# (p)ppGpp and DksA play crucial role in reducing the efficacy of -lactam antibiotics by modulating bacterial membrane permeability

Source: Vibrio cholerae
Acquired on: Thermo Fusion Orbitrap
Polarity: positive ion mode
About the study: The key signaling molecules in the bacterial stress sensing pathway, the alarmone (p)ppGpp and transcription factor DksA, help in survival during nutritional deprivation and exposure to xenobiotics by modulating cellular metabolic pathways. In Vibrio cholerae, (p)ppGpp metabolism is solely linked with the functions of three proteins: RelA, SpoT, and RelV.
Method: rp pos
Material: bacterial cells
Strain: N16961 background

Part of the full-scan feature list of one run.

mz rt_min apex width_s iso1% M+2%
176.0554 4.08 5.6e3 16 - -
173.9848 4.08 5.2e3 35 - -
154.9557 4.08 5.2e3 20 - -
197.1161 4.08 5.0e3 20 - -
242.2196 4.08 4.6e3 12 - -
394.3469 4.08 4.4e3 12 - -
120.9808 4.11 1.5e4 12 - -
198.0373 4.11 1.5e4 14 - -
468.1020 4.11 8.0e3 92 - -
100.1122 4.11 7.7e3 87 - -
163.0390 4.11 7.4e3 18 - -
122.0682 4.11 6.0e3 23 - -
131.9615 4.11 5.5e3 50 - -
113.0234 4.11 5.2e3 12 - -
210.1125 4.11 5.1e3 16 - -
239.0950 4.11 5.1e3 14 - -
286.1762 4.14 1.5e4 12 - -
141.0908 4.14 1.3e4 12 - -
317.1821 4.14 1.1e4 11 - -
225.1826 4.14 8.9e3 20 - -
280.9937 4.14 6.7e3 18 - -
86.1047 4.14 5.6e3 16 - -
239.2370 4.14 4.9e3 9 - -
100.0394 4.14 4.9e3 14 - -
195.1232 4.17 2.0e4 9 - -
302.1718 4.17 9.7e3 21 - -
183.1015 4.17 9.5e3 28 - -
316.1333 4.17 7.2e3 28 - -
163.1482 4.17 6.9e3 20 - -
227.1642 4.17 6.7e3 14 - -
143.9591 4.17 5.7e3 28 - -
218.2196 4.17 5.4e3 25 - -
136.0758 4.17 4.8e3 16 - -
241.2049 4.17 4.8e3 11 - -
165.1638 4.17 4.7e3 12 - -
318.1660 4.20 3.0e4 7 - -
334.1609 4.20 2.8e4 16 - -
464.0814 4.20 1.9e4 9 - -
222.1125 4.20 8.1e3 28 - -
256.0792 4.20 6.5e3 20 - -
243.1955 4.20 6.4e3 25 - -
455.4072 4.20 6.3e3 20 - -
136.1050 4.20 5.7e3 12 - -
442.3013 4.20 5.3e3 11 - -
116.0165 4.20 4.7e3 23 - -
148.9758 4.23 3.9e4 23 - -
120.9808 4.23 1.6e4 14 - -
378.1020 4.23 8.8e3 21 - -
116.1071 4.23 7.2e3 32 - -
187.0965 4.23 6.4e3 34 - -
181.0020 4.23 6.1e3 16 - -
128.1071 4.23 5.4e3 14 - -
590.6704 4.29 4.5e4 7 - -
375.2238 4.29 2.9e4 7 - -
141.0909 4.29 1.6e4 9 - -
591.1722 4.29 1.5e4 9 - -
227.0638 4.29 1.5e4 20 - -
793.2735 4.29 1.5e4 12 - -
375.1877 4.29 1.1e4 20 - -
183.1016 4.29 1.0e4 48 - -
205.0819 4.29 8.3e3 28 - -
150.1125 4.29 6.2e3 32 - -
345.2133 4.32 4.0e4 11 - -
208.1332 4.32 1.3e4 21 - -
444.0670 4.32 1.3e4 11 - -
627.6431 4.35 4.0e4 9 41 -
635.6280 4.35 3.9e4 9 - -
630.6514 4.35 2.7e4 5 63 -
620.6482 4.35 1.8e4 5 - -
244.1114 4.35 1.8e4 9 - -
635.1252 4.35 1.5e4 9 65 -
351.0411 4.35 1.1e4 11 - -
631.6391 4.35 1.1e4 11 - -
117.0547 4.35 5.2e3 16 - -
298.1146 4.38 4.6e4 9 - -
405.1981 4.38 1.5e4 9 - -
141.0910 4.38 1.4e4 14 - -
126.0550 4.38 1.1e4 160 - -
357.2498 4.38 9.8e3 16 - -
320.0717 4.41 3.7e4 7 - -
363.1763 4.41 3.3e4 7 - -
215.1391 4.41 2.7e4 12 - -
144.0656 4.41 2.7e4 91 - -
138.0550 4.41 2.7e4 7 - -
192.1383 4.41 9.6e3 18 - -
207.1591 4.41 4.4e3 25 - -
201.6392 4.44 2.3e4 5 - -
329.1821 4.44 1.8e4 11 - -
181.0711 4.44 9.9e3 37 - -
134.9587 4.44 5.5e3 20 - -
494.1441 4.47 2.2e4 11 - -
344.1453 4.47 7.7e3 7 - -
190.0711 4.47 7.5e3 32 - -
154.9557 4.47 6.0e3 11 - -
374.6304 4.50 4.9e4 7 - -
212.0530 4.50 2.8e4 16 - -
100.0758 4.50 1.9e4 37 - -
922.3162 4.50 7.3e3 9 - -
160.0969 4.50 5.3e3 25 - -
348.1766 4.53 2.3e4 27 - -
